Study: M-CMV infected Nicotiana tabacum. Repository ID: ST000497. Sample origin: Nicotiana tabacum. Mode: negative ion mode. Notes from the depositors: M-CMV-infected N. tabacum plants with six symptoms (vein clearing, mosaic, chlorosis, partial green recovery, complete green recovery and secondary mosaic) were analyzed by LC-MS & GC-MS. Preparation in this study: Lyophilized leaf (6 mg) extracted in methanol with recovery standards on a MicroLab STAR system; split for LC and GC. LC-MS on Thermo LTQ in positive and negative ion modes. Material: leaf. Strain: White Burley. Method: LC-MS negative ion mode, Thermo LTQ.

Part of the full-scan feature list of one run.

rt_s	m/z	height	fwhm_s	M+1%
248	343.5	6.5e2	3	-
248	554.4	5.9e2	5	-
248	998.9	5.4e2	7	-
248	569.0	5.2e2	9	-
248	952.4	5.2e2	1	-
248	561.9	5.0e2	3	-
248	979.0	4.6e2	3	-
249	654.1	4.5e3	2	-
249	860.1	2.2e3	4	-
249	203.2	1.5e3	2	-
249	447.3	1.4e3	3	-
249	737.5	8.2e2	3	-
249	731.1	7.6e2	3	-
249	453.4	7.0e2	5	-
249	440.2	6.2e2	3	-
249	372.3	6.0e2	3	-
249	739.7	5.4e2	5	-
249	716.5	4.8e2	4	-
249	365.2	3.6e3	2	-
249	297.5	2.2e3	2	27
249	699.4	1.8e3	3	36
249	663.4	1.0e3	4	-
249	691.4	7.2e2	2	-
249	653.4	6.9e2	5	-
249	612.6	5.3e2	3	-
250	154.2	2.6e3	4	-
250	819.3	1.9e3	3	-
250	296.7	1.6e3	2	-
250	676.5	1.3e3	2	-
250	389.2	1.1e3	5	-
250	514.3	9.4e2	3	-
250	446.9	9.1e2	3	-
250	493.3	5.0e2	7	-
250	918.1	2.5e3	5	-
250	433.0	1.7e3	4	-
250	532.9	8.1e2	3	-
250	661.1	7.2e2	2	-
250	554.7	7.0e2	3	49
250	539.0	6.6e2	4	-
250	693.4	6.3e2	4	-
250	593.0	5.6e2	4	-
250	596.1	5.5e2	6	-
250	821.0	5.4e2	3	-
250	638.5	4.8e2	4	-
251	489.3	7.1e2	3	-
251	421.3	6.5e2	5	30
251	529.3	6.5e2	4	-
251	571.1	5.0e2	4	-
251	690.9	4.9e2	6	-
251	334.2	2.7e3	2	-
251	323.2	1.7e3	3	-
251	943.4	1.1e3	4	-
251	336.2	1.0e3	2	-
251	275.1	9.4e2	4	-
251	405.3	9.4e2	3	-
251	454.4	6.9e2	2	-
251	569.0	6.7e2	2	-
251	658.8	6.4e2	4	-
251	541.3	6.2e2	3	-
251	392.1	6.2e2	6	-
251	647.5	6.2e2	2	-
251	608.8	5.6e2	4	-
251	407.3	5.0e2	5	-
251	835.2	4.9e2	3	-
252	392.6	1.1e3	2	-
252	455.2	8.0e2	5	-
252	652.9	7.9e2	6	-
252	495.3	5.9e2	7	-
252	722.7	5.5e2	3	-
252	254.5	2.5e3	9	-
252	427.3	1.0e3	2	-
252	561.2	6.6e2	2	-
252	345.1	4.9e2	4	-
252	577.3	4.9e2	7	-
252	954.7	4.9e2	5	-
252	703.1	4.9e2	4	-
253	251.0	1.9e3	4	-
253	236.2	6.5e2	5	-
253	769.7	5.8e2	3	-
253	662.6	5.8e2	3	-
253	361.2	5.2e2	10	-
253	801.5	4.9e2	5	-
253	248.2	4.8e2	12	-
253	420.9	6.2e2	13	-
253	499.0	5.9e2	3	-
253	545.1	4.9e2	3	-
253	287.0	4.8e2	6	-
253	723.6	4.8e2	3	-
254	333.3	1.5e3	2	-
254	467.3	9.7e2	3	39
254	348.9	8.6e2	5	-
254	376.2	7.3e2	4	-
254	674.9	6.9e2	2	-
254	373.3	6.4e2	2	-
254	474.3	6.0e2	4	-
254	490.3	9.1e2	2	-
254	819.5	8.2e2	2	-
254	649.1	6.5e2	3	-
254	376.6	6.3e2	8	-
254	491.3	6.1e2	11	-
254	317.5	4.9e2	3	-
255	127.0	2.7e3	131	-
255	86.4	1.6e3	6	-
255	371.0	9.5e2	14	-
255	278.4	6.5e2	13	-
255	110.1	5.5e2	15	-
255	380.2	5.0e2	4	-
255	492.4	4.7e2	4	-
255	356.6	1.3e3	3	-
255	418.8	7.8e2	2	-
255	720.8	5.4e2	2	-
256	821.3	2.3e3	3	47
256	280.6	9.9e2	5	-
256	925.5	9.0e2	2	-
256	359.1	5.8e2	6	-
256	833.4	5.1e2	10	-
256	557.1	5.1e2	6	-
256	335.1	9.9e2	7	-
256	378.6	7.6e2	9	-
256	579.3	5.1e2	6	-
256	517.5	5.0e2	3	-
256	435.2	4.6e2	6	-
257	618.6	8.6e2	4	51
257	402.3	5.1e2	5	-
257	372.1	4.7e2	3	-
257	126.1	1.1e3	55	-
257	265.0	8.5e2	6	-
257	451.4	7.2e2	4	-
257	433.3	5.6e2	5	-
257	286.5	5.5e2	7	-
258	541.4	1.4e3	3	-
258	321.1	1.0e3	4	-
258	343.3	7.3e2	3	-
258	819.1	6.1e2	5	-
258	322.2	5.4e2	5	-
258	699.0	5.3e2	6	-
258	603.2	5.1e2	8	-
258	176.2	5.1e2	11	-
258	419.1	4.6e2	9	-
258	409.2	8.2e2	5	-
258	393.1	5.3e2	10	-
258	406.9	4.9e2	4	-
258	506.5	4.9e2	9	-
259	967.4	1.0e3	2	52
259	452.4	4.8e2	12	-
259	498.5	4.8e2	3	-
259	605.2	4.7e2	5	-
259	620.9	4.6e2	4	-
259	348.2	4.6e2	4	-
259	342.9	6.5e2	5	-
259	599.2	5.6e2	7	-
259	338.4	5.3e2	8	-
259	704.1	4.8e2	3	-
260	264.4	1.2e3	8	-
260	386.8	8.2e2	7	-
260	634.6	7.3e2	4	-
260	319.7	6.9e2	5	-
260	339.5	6.7e2	5	-
260	478.7	5.8e2	5	-
260	660.5	5.2e2	5	-
260	372.0	4.9e2	2	-
260	382.9	9.5e2	2	-
260	86.1	7.1e2	4	-
260	517.3	6.2e2	5	-
260	568.8	5.7e2	7	-
260	421.3	4.7e2	7	-
260	552.5	4.6e2	8	-
261	373.2	4.0e3	2	32
261	471.1	3.8e3	2	34
261	470.4	8.5e2	3	-
261	687.5	6.5e2	4	-
261	286.9	6.3e2	6	-
261	652.2	5.8e2	4	-
261	539.3	5.5e2	4	-
261	274.0	4.9e2	9	-
261	443.1	4.7e2	7	-
261	372.6	1.4e3	5	-
261	374.6	8.9e2	3	-
262	835.4	2.2e3	2	44
262	349.2	1.9e3	3	-
262	469.1	5.0e2	4	-
262	316.8	4.7e2	4	-
262	609.0	4.7e2	4	-
262	368.2	7.3e2	4	-
262	817.5	7.0e2	4	-
262	716.2	6.9e2	2	-
262	435.8	5.3e2	5	-
262	642.8	5.0e2	5	-
262	773.4	4.7e2	9	-
263	761.4	1.0e3	2	47
263	537.0	6.6e2	12	-
263	519.3	5.9e2	6	-
263	593.6	5.5e2	6	-
263	428.6	5.5e2	6	-
263	562.3	4.7e2	5	-
263	392.0	2.0e3	3	-
263	681.4	1.5e3	1	67
263	399.3	1.5e3	2	-
263	132.1	1.3e3	80	-
263	426.4	1.2e3	3	-
